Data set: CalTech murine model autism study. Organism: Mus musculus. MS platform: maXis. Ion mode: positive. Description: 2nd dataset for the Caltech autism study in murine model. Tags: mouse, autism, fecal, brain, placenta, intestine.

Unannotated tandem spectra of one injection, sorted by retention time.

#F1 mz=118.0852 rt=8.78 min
94.943 4
100.112 9
103.943 8
118.086 100

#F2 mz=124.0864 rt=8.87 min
79.037 3
124.086 100

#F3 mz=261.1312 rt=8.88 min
130.063 9
155.976 9
184.887 10
241.086 14
261.131 100

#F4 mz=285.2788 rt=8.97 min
83.052 6
83.082 5
90.062 6
103.073 10
109.103 5
115.962 6
205.870 7
215.193 5
240.876 5
285.280 100

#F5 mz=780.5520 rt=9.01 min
125.000 4
146.981 16
184.073 100
185.078 6
575.508 8
597.483 9
598.485 6
721.477 12
722.494 5
780.553 81

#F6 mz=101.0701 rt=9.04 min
88.023 14
89.005 7
97.009 8
101.070 100

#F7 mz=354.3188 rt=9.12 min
107.048 9
116.057 11
138.053 9
178.055 8
295.283 11
331.303 96
332.305 14
334.157 8
349.309 16
354.317 100

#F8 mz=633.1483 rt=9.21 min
228.046 9
268.277 8
284.991 8
355.055 8
356.069 12
372.104 11
373.101 11
410.110 10
630.680 8
633.153 100

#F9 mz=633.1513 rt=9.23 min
225.038 6
229.020 5
285.016 6
356.073 5
357.075 8
366.126 6
395.077 6
446.729 6
600.743 6
633.148 100

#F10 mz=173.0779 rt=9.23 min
130.062 5
130.094 12
131.929 6
173.077 100

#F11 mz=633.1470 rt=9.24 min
168.068 6
186.913 6
223.045 5
285.010 5
355.079 7
362.016 5
372.099 5
373.103 12
567.103 5
633.151 100

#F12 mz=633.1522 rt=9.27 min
132.987 11
167.053 12
248.969 10
286.002 10
299.072 12
372.111 16
398.436 13
403.771 13
436.874 10
633.155 100

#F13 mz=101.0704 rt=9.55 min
98.006 9
101.070 100

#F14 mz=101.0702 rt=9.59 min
89.001 6
98.008 17
101.070 100

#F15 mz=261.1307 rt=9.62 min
80.947 7
156.991 13
174.065 8
187.027 9
220.858 6
220.942 10
233.899 7
239.967 6
261.133 100

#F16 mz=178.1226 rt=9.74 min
79.050 8
91.053 6
119.047 8
160.059 8
178.124 100

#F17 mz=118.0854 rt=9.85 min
94.941 8
118.085 100

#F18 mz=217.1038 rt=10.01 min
132.984 5
133.930 6
151.939 8
191.084 5
192.951 4
217.104 100

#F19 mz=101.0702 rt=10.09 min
85.519 7
89.002 6
92.503 5
98.009 11
101.070 100

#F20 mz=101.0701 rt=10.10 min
79.019 6
101.070 100

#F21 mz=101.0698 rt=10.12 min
79.996 6
97.010 6
98.006 6
101.070 100

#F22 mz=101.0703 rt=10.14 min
98.003 18
101.070 100

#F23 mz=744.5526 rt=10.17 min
81.071 19
161.133 15
184.072 43
375.059 19
603.303 18
603.522 100
604.515 31
604.553 53
606.544 22
744.556 96

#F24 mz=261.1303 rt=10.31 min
80.947 17
125.030 8
218.869 7
220.166 7
220.873 12
261.131 100

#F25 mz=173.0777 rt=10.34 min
82.026 8
130.062 8
131.058 16
131.090 7
140.949 7
173.078 100

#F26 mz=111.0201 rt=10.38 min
83.994 24
88.006 49
97.008 100
105.979 22
106.013 73
107.011 27
107.908 21
108.002 15
108.127 14
109.020 46

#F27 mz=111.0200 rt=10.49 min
78.997 16
81.885 23
87.003 27
88.004 25
91.111 15
97.009 100
100.012 33
106.015 58
109.018 44

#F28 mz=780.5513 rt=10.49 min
146.980 15
184.073 100
185.077 5
597.484 10
598.488 8
721.480 13
722.480 6
780.553 51

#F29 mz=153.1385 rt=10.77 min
111.018 14
126.066 11
127.073 15
134.094 16
153.135 100

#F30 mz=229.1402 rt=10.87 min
119.974 6
153.135 10
163.962 7
184.877 9
186.956 7
189.113 10
229.142 100

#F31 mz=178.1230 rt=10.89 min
93.068 5
119.046 40
138.076 10
139.086 9
155.932 9
178.127 100

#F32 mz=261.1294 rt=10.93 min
111.085 7
116.971 11
135.080 10
174.933 9
190.143 12
193.876 8
232.095 8
251.913 9
259.277 8
261.132 100

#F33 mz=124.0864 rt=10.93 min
115.964 2
124.087 100

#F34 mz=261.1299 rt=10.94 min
80.941 10
88.075 6
99.073 10
126.965 8
177.952 7
201.128 9
227.059 7
233.838 10
259.111 9
261.130 100

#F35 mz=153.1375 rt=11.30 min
93.072 5
110.058 9
143.976 6
153.139 100

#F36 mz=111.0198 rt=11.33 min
74.933 9
79.001 17
87.904 20
88.006 37
96.874 15
97.010 100
100.012 40
106.012 21
107.013 15
109.019 13

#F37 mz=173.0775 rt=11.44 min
87.054 5
129.874 3
130.059 19
148.941 3
173.077 100

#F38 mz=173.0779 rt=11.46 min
112.103 7
127.943 3
130.061 17
131.079 6
147.090 2
173.078 100

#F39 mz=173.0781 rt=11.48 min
130.062 7
133.927 5
173.077 100

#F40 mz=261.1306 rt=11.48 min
135.002 4
162.996 12
166.124 15
182.890 7
187.102 7
229.895 9
240.004 9
256.868 10
261.131 100

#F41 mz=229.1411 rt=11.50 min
119.973 3
127.147 5
145.952 5
149.070 4
181.975 4
184.889 7
186.978 4
189.113 7
205.972 3
229.139 100

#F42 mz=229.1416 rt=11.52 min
140.996 9
145.955 6
163.966 10
172.090 8
172.112 8
186.969 8
211.121 6
229.140 100

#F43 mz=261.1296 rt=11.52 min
90.975 6
166.098 10
170.994 6
178.126 8
184.888 7
192.031 5
192.951 7
229.897 7
251.125 6
261.128 100

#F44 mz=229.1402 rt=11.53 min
90.972 6
118.970 8
132.052 8
132.988 6
179.093 10
182.891 6
189.107 7
190.102 12
211.108 8
229.140 100

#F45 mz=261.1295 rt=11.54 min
90.977 7
124.086 6
125.026 6
165.091 5
175.123 5
200.020 5
206.112 7
216.135 6
246.900 7
261.129 100

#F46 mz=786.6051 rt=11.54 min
124.999 4
184.073 100
185.073 5
645.490 5
782.568 5
783.585 5
784.580 15
786.602 15

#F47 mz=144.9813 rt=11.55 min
85.041 17
86.056 5
121.966 100
123.964 4
131.960 34
144.983 94

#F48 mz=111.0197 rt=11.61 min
79.001 19
88.003 16
97.007 100
98.006 17
100.015 21
100.949 11
106.016 66
109.009 22

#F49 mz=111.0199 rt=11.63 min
79.997 26
88.003 99
97.008 100
99.984 41
100.012 50
106.016 73
108.931 20

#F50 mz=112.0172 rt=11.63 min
79.001 29
79.998 59
88.003 52
89.002 51
97.011 100
98.008 23
106.014 54
107.013 47
109.019 49
110.016 26

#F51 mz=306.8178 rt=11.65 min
80.946 10
82.946 10
135.006 8
140.899 17
210.893 8
264.871 7
269.875 9
305.122 11
305.158 100
305.304 19

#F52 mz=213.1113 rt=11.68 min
95.085 4
130.089 8
213.114 100

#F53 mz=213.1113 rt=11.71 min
130.086 9
198.187 7
213.113 100

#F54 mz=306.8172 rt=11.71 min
80.946 28
92.055 9
161.080 8
190.886 9
210.103 9
239.105 10
264.100 11
305.127 8
305.160 100
305.298 8

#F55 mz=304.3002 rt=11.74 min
91.056 94
162.910 66
164.885 100
184.891 60
213.242 86
233.899 60
242.853 60
247.093 100
261.891 66
284.824 69

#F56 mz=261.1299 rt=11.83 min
143.086 5
161.077 7
214.072 5
233.848 4
261.129 100

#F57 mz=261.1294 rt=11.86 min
125.968 10
227.058 6
251.918 11
261.127 100

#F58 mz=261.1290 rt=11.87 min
94.927 8
101.064 7
135.001 8
184.893 7
205.015 10
221.823 7
233.904 6
239.880 5
259.187 10
261.131 100

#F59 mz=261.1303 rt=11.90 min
82.945 10
130.086 8
158.101 7
164.105 10
175.102 6
184.040 7
184.893 6
261.133 100

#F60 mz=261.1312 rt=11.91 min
115.964 12
159.037 10
204.069 4
216.140 6
224.887 9
261.134 100
